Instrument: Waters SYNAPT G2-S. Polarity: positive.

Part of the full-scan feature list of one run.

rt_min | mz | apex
11.66 | 672.542 | 3.6e2
11.66 | 150.112 | 3.4e2
11.66 | 968.726 | 3.1e2
11.66 | 379.194 | 3.1e2
11.66 | 791.578 | 3.1e2
11.67 | 1019.773 | 6.2e3
11.67 | 1035.747 | 3.1e3
11.67 | 845.708 | 5.2e2
11.67 | 478.364 | 3.7e2
11.67 | 898.737 | 3.1e2
11.67 | 746.546 | 3.1e2
11.67 | 870.698 | 3.0e2
11.69 | 855.686 | 4.3e2
11.69 | 877.803 | 4.0e2
11.69 | 691.498 | 3.8e2
11.69 | 871.721 | 3.1e2
11.69 | 460.193 | 2.9e2
11.71 | 333.335 | 1.4e3
11.71 | 816.591 | 7.5e2
11.71 | 694.545 | 4.7e2
11.71 | 814.592 | 4.0e2
11.71 | 771.552 | 3.4e2
11.71 | 862.786 | 3.1e2
11.73 | 638.556 | 5.6e2
11.73 | 747.562 | 3.7e2
11.73 | 867.679 | 3.5e2
11.73 | 828.707 | 3.2e2
11.73 | 820.654 | 2.9e2
11.74 | 258.279 | 6.6e2
11.74 | 489.209 | 6.2e2
11.74 | 551.500 | 5.7e2
11.74 | 747.543 | 4.2e2
11.74 | 844.684 | 4.0e2
11.74 | 923.750 | 3.5e2
11.74 | 483.375 | 3.2e2
11.76 | 654.604 | 5.5e2
11.76 | 831.675 | 5.3e2
11.76 | 788.607 | 3.1e2
11.76 | 856.734 | 2.9e2
11.78 | 722.550 | 1.6e3
11.78 | 820.624 | 4.6e2
11.78 | 731.579 | 3.6e2
11.78 | 883.716 | 3.4e2
11.78 | 830.676 | 3.2e2
11.78 | 910.716 | 2.9e2
11.79 | 601.440 | 4.6e2
11.79 | 903.728 | 3.7e2
11.79 | 600.471 | 3.5e2
11.79 | 892.670 | 3.3e2
11.79 | 598.628 | 3.1e2
11.79 | 990.783 | 3.1e2
11.79 | 856.683 | 3.0e2
11.79 | 803.660 | 2.9e2
11.79 | 777.551 | 2.9e2
11.81 | 509.326 | 7.1e2
11.81 | 952.727 | 4.4e2
11.81 | 950.718 | 3.8e2
11.81 | 693.525 | 2.9e2
11.83 | 866.686 | 4.5e2
11.83 | 950.703 | 3.9e2
11.83 | 919.711 | 3.6e2
11.83 | 790.639 | 3.5e2
11.83 | 833.242 | 3.5e2
11.83 | 830.661 | 3.3e2
11.83 | 871.745 | 3.2e2
11.86 | 441.298 | 1.2e3
11.86 | 810.751 | 1.2e3
11.86 | 845.696 | 1.0e3
11.86 | 848.767 | 8.0e2
11.86 | 551.504 | 7.0e2
11.86 | 485.305 | 5.6e2
11.86 | 768.704 | 5.2e2
11.86 | 733.566 | 5.1e2
11.86 | 834.751 | 4.7e2
11.86 | 815.707 | 4.5e2
11.86 | 920.706 | 4.2e2
11.86 | 827.644 | 4.1e2
11.86 | 354.284 | 3.7e2
11.86 | 801.631 | 3.7e2
11.86 | 864.799 | 3.6e2
11.86 | 556.442 | 3.4e2
11.86 | 621.355 | 3.4e2
11.86 | 780.708 | 3.3e2
11.86 | 946.756 | 3.1e2
11.87 | 876.796 | 4.3e2
11.87 | 388.394 | 3.9e2
11.87 | 921.743 | 3.9e2
11.87 | 899.783 | 3.2e2
11.87 | 583.410 | 2.9e2
11.89 | 855.678 | 4.0e2
11.89 | 745.539 | 3.9e2
11.89 | 908.706 | 3.8e2
11.89 | 829.715 | 3.0e2
11.89 | 574.538 | 2.9e2
11.91 | 906.690 | 6.8e2
11.91 | 826.625 | 6.7e2
11.91 | 638.482 | 5.9e2
11.91 | 626.659 | 4.9e2
11.91 | 858.705 | 4.9e2
11.91 | 187.144 | 3.3e2
11.91 | 842.680 | 3.0e2
11.93 | 776.535 | 7.1e2
11.93 | 689.495 | 6.1e2
11.93 | 722.557 | 5.5e2
11.93 | 817.655 | 5.2e2
11.93 | 719.527 | 4.7e2
11.93 | 895.721 | 3.9e2
11.93 | 550.417 | 3.9e2
11.93 | 512.380 | 3.6e2
11.93 | 727.540 | 2.9e2
11.94 | 506.316 | 6.9e2
11.94 | 841.666 | 4.6e2
11.94 | 836.643 | 3.7e2
11.94 | 717.513 | 3.1e2
11.94 | 739.584 | 3.1e2
11.96 | 171.149 | 5.8e2
11.96 | 215.126 | 4.0e2
11.96 | 483.220 | 3.4e2
11.96 | 816.649 | 3.2e2
11.96 | 334.337 | 2.9e2
11.98 | 863.666 | 4.1e2
11.98 | 199.181 | 3.8e2
11.98 | 787.677 | 3.4e2
11.98 | 733.580 | 3.0e2
11.99 | 485.302 | 6.0e2
11.99 | 701.531 | 3.8e2
11.99 | 731.572 | 3.6e2
11.99 | 728.599 | 3.5e2
11.99 | 635.488 | 3.1e2
12.01 | 445.266 | 5.6e2
12.01 | 818.643 | 3.7e2
12.01 | 790.590 | 3.6e2
12.03 | 864.671 | 5.0e2
12.03 | 658.513 | 3.3e2
12.03 | 872.731 | 3.3e2
12.03 | 815.672 | 3.1e2
12.03 | 418.265 | 2.9e2
12.05 | 733.537 | 6.9e2
12.05 | 395.168 | 5.3e2
12.05 | 512.417 | 4.1e2
12.05 | 853.721 | 3.4e2
12.06 | 745.544 | 4.6e2
12.06 | 803.649 | 4.2e2
12.06 | 822.665 | 3.3e2
12.06 | 716.551 | 3.2e2
12.06 | 792.705 | 3.0e2
12.08 | 733.515 | 4.4e2
12.08 | 898.769 | 4.2e2
12.08 | 681.580 | 3.3e2
12.08 | 1046.839 | 3.2e2
12.10 | 841.668 | 7.0e2
12.10 | 782.721 | 5.9e2
12.10 | 818.634 | 5.7e2
12.10 | 775.615 | 3.8e2
12.10 | 704.546 | 3.3e2
12.10 | 813.635 | 3.3e2
12.13 | 817.666 | 1.1e3
12.13 | 796.739 | 1.0e3
12.13 | 822.754 | 9.9e2
12.13 | 327.253 | 7.5e2
12.13 | 897.732 | 7.3e2
12.13 | 815.712 | 6.7e2
12.13 | 577.443 | 5.2e2
12.13 | 870.648 | 5.0e2
12.13 | 801.693 | 5.0e2
12.13 | 903.733 | 4.8e2
12.13 | 326.379 | 4.7e2
12.13 | 874.784 | 4.5e2
12.13 | 795.725 | 4.5e2
12.13 | 714.586 | 4.4e2
12.13 | 851.787 | 4.3e2
12.13 | 883.715 | 4.2e2
12.13 | 747.544 | 4.1e2
12.13 | 855.741 | 3.9e2
12.13 | 850.796 | 3.9e2
12.13 | 745.535 | 3.9e2
12.13 | 748.549 | 3.7e2
12.13 | 842.713 | 3.7e2
12.13 | 825.761 | 3.5e2
12.13 | 774.605 | 3.3e2
12.13 | 828.652 | 3.3e2
12.13 | 621.449 | 3.3e2
12.13 | 311.293 | 3.2e2
12.13 | 841.723 | 2.9e2
12.14 | 827.654 | 3.1e2
12.14 | 695.592 | 2.9e2
12.16 | 751.571 | 9.3e2
12.16 | 789.629 | 6.2e2
12.16 | 848.772 | 5.6e2
12.16 | 829.713 | 4.4e2
12.16 | 761.608 | 3.6e2
12.16 | 706.508 | 3.3e2
12.18 | 645.460 | 5.5e2
12.18 | 844.695 | 4.9e2
12.18 | 621.362 | 4.5e2
12.18 | 705.507 | 3.9e2
12.18 | 775.622 | 3.8e2
12.18 | 792.585 | 3.6e2
12.18 | 833.690 | 3.4e2
12.18 | 724.609 | 3.2e2
12.18 | 818.625 | 3.0e2
12.18 | 821.653 | 2.9e2
12.19 | 593.418 | 4.8e2
12.19 | 280.097 | 4.2e2
12.19 | 761.564 | 3.6e2
12.19 | 510.327 | 3.6e2
12.19 | 867.682 | 3.3e2
12.19 | 701.533 | 3.2e2
12.19 | 917.707 | 3.2e2
12.19 | 747.587 | 2.9e2
12.21 | 771.556 | 3.6e2
12.21 | 722.548 | 3.4e2
12.21 | 777.623 | 2.9e2
12.23 | 489.288 | 6.0e2
12.23 | 301.075 | 4.6e2
12.23 | 818.646 | 3.4e2
12.23 | 584.612 | 3.4e2
12.23 | 720.522 | 3.3e2
12.25 | 594.369 | 4.3e2
12.25 | 832.239 | 3.7e2
12.25 | 647.481 | 3.4e2
12.25 | 877.722 | 3.1e2
12.26 | 689.491 | 5.7e2
12.26 | 864.673 | 4.3e2
12.26 | 809.573 | 4.2e2
12.26 | 919.708 | 3.9e2
12.26 | 351.142 | 3.4e2
12.26 | 689.531 | 3.4e2
12.26 | 494.355 | 3.2e2
12.26 | 799.676 | 3.1e2
12.26 | 552.634 | 3.0e2
12.26 | 729.563 | 3.0e2
12.28 | 832.685 | 6.5e2
12.28 | 820.653 | 4.5e2
12.28 | 825.774 | 4.2e2
12.28 | 240.234 | 3.2e2
12.28 | 677.516 | 3.0e2
12.28 | 704.558 | 2.9e2
12.30 | 871.702 | 4.8e2
12.30 | 898.778 | 4.3e2
12.30 | 739.574 | 3.9e2
12.30 | 551.371 | 3.5e2
12.30 | 820.742 | 3.3e2
12.30 | 826.636 | 3.2e2
12.30 | 773.660 | 3.1e2
12.31 | 789.639 | 5.0e2
12.31 | 537.484 | 4.2e2
12.31 | 809.564 | 4.1e2
12.31 | 803.659 | 3.7e2
12.31 | 250.178 | 3.4e2
12.33 | 691.491 | 9.7e2
12.33 | 675.517 | 5.0e2
12.33 | 848.761 | 4.7e2
12.33 | 849.772 | 4.1e2
12.33 | 895.710 | 3.4e2
12.33 | 291.140 | 2.9e2
12.35 | 732.510 | 8.5e2
12.35 | 827.630 | 5.8e2
12.35 | 683.517 | 3.6e2
12.35 | 923.739 | 3.4e2
12.35 | 693.526 | 3.1e2
12.35 | 610.180 | 3.1e2
12.35 | 594.456 | 3.0e2
12.37 | 230.248 | 1.2e3
12.37 | 670.561 | 4.6e2
12.37 | 756.634 | 4.3e2
12.37 | 717.506 | 4.0e2
12.37 | 177.113 | 3.7e2
12.37 | 778.576 | 3.2e2
12.39 | 850.783 | 7.5e2
12.39 | 817.659 | 7.5e2
12.39 | 838.788 | 7.4e2
12.39 | 523.410 | 7.2e2
12.39 | 794.721 | 7.1e2
12.39 | 692.491 | 6.0e2
12.39 | 848.767 | 5.7e2
12.39 | 841.677 | 5.1e2
12.39 | 742.618 | 4.8e2
12.39 | 897.719 | 4.4e2
12.39 | 877.801 | 4.4e2
12.39 | 870.740 | 3.8e2
12.39 | 899.774 | 3.8e2
12.39 | 876.719 | 3.7e2
12.39 | 549.487 | 3.5e2
12.39 | 842.704 | 3.4e2
12.39 | 874.787 | 3.4e2
12.39 | 757.629 | 3.4e2
12.39 | 718.560 | 3.3e2
12.39 | 583.404 | 3.3e2
12.39 | 195.123 | 3.2e2
12.39 | 801.634 | 3.2e2
12.39 | 664.507 | 3.2e2
12.39 | 335.125 | 3.1e2
12.39 | 816.711 | 3.1e2
12.39 | 870.704 | 3.0e2
12.39 | 892.673 | 3.0e2
12.41 | 539.381 | 1.2e3
12.41 | 803.645 | 5.2e2
12.41 | 747.554 | 4.7e2
12.41 | 473.308 | 4.4e2
12.41 | 793.595 | 3.8e2
12.41 | 761.595 | 3.4e2
12.41 | 715.480 | 3.2e2
12.41 | 893.696 | 3.2e2
12.43 | 820.735 | 5.0e2
12.43 | 240.231 | 4.4e2
12.43 | 561.358 | 3.0e2
12.45 | 402.356 | 4.9e2
12.45 | 430.388 | 4.3e2
12.45 | 787.621 | 3.4e2
12.45 | 885.734 | 3.1e2
12.46 | 811.758 | 4.9e2
12.46 | 844.683 | 4.8e2
12.46 | 814.592 | 4.5e2
12.46 | 876.705 | 4.5e2
12.46 | 946.753 | 4.1e2
12.46 | 717.500 | 3.8e2
12.46 | 820.636 | 3.3e2
12.46 | 864.646 | 3.0e2
12.48 | 536.165 | 2.7e3
12.48 | 445.264 | 6.7e2
12.48 | 876.800 | 6.0e2
12.48 | 281.051 | 4.3e2
12.48 | 821.739 | 4.1e2
12.48 | 614.485 | 3.6e2
12.48 | 733.573 | 3.1e2
12.50 | 774.541 | 5.2e2
12.50 | 885.718 | 3.2e2
12.50 | 482.404 | 3.0e2
12.50 | 621.454 | 2.9e2
12.51 | 726.534 | 4.7e2
12.51 | 526.430 | 3.4e2
12.53 | 822.754 | 6.2e2
12.53 | 593.420 | 3.6e2
12.53 | 724.615 | 3.4e2
12.53 | 418.263 | 3.1e2
12.53 | 769.709 | 2.9e2
12.53 | 996.758 | 2.9e2
12.55 | 782.596 | 6.4e2
12.55 | 489.284 | 6.0e2
12.55 | 829.674 | 5.5e2
12.55 | 552.634 | 3.4e2
12.55 | 902.728 | 3.4e2
12.55 | 490.211 | 3.2e2
12.57 | 284.331 | 8.4e2
12.57 | 747.549 | 4.2e2
12.57 | 557.409 | 4.1e2
12.57 | 898.729 | 4.0e2
12.57 | 476.408 | 3.8e2
12.57 | 667.456 | 3.5e2
12.58 | 638.607 | 1.5e3
12.58 | 831.679 | 7.5e2
12.58 | 891.670 | 4.4e2
12.58 | 512.414 | 4.0e2
12.58 | 870.733 | 3.8e2
12.58 | 900.799 | 3.5e2
12.58 | 745.594 | 3.1e2
12.58 | 692.500 | 3.1e2
12.58 | 312.363 | 2.9e2
12.60 | 688.496 | 4.4e2
12.60 | 727.543 | 3.3e2
12.60 | 813.598 | 3.2e2
12.60 | 860.716 | 3.2e2
12.60 | 809.737 | 3.1e2
12.60 | 873.730 | 3.0e2
12.62 | 578.658 | 9.7e2
12.62 | 738.567 | 4.8e2
12.62 | 870.740 | 3.9e2
12.62 | 837.770 | 3.7e2
12.62 | 877.719 | 3.4e2
12.62 | 510.323 | 3.3e2
12.63 | 565.376 | 4.4e2
12.63 | 103.956 | 4.3e2
12.63 | 815.645 | 4.0e2
12.63 | 739.580 | 3.3e2
12.63 | 746.574 | 3.1e2
12.63 | 855.733 | 3.1e2
12.63 | 740.640 | 3.0e2
12.63 | 914.679 | 2.9e2
12.66 | 600.431 | 1.3e3
12.66 | 824.765 | 1.2e3
12.66 | 857.693 | 9.2e2
12.66 | 810.751 | 8.2e2
12.66 | 871.712 | 7.3e2
12.66 | 816.587 | 6.4e2
12.66 | 838.780 | 6.4e2
12.66 | 869.699 | 6.3e2
12.66 | 859.710 | 5.8e2
12.66 | 551.501 | 5.8e2
12.66 | 705.504 | 5.6e2
12.66 | 517.334 | 5.3e2
12.66 | 694.633 | 5.0e2
12.66 | 816.656 | 5.0e2
12.66 | 856.684 | 4.9e2
12.66 | 794.728 | 4.7e2
12.66 | 790.640 | 4.6e2
12.66 | 874.777 | 4.3e2
12.66 | 754.688 | 4.0e2
12.66 | 537.488 | 4.0e2
12.66 | 841.718 | 3.7e2
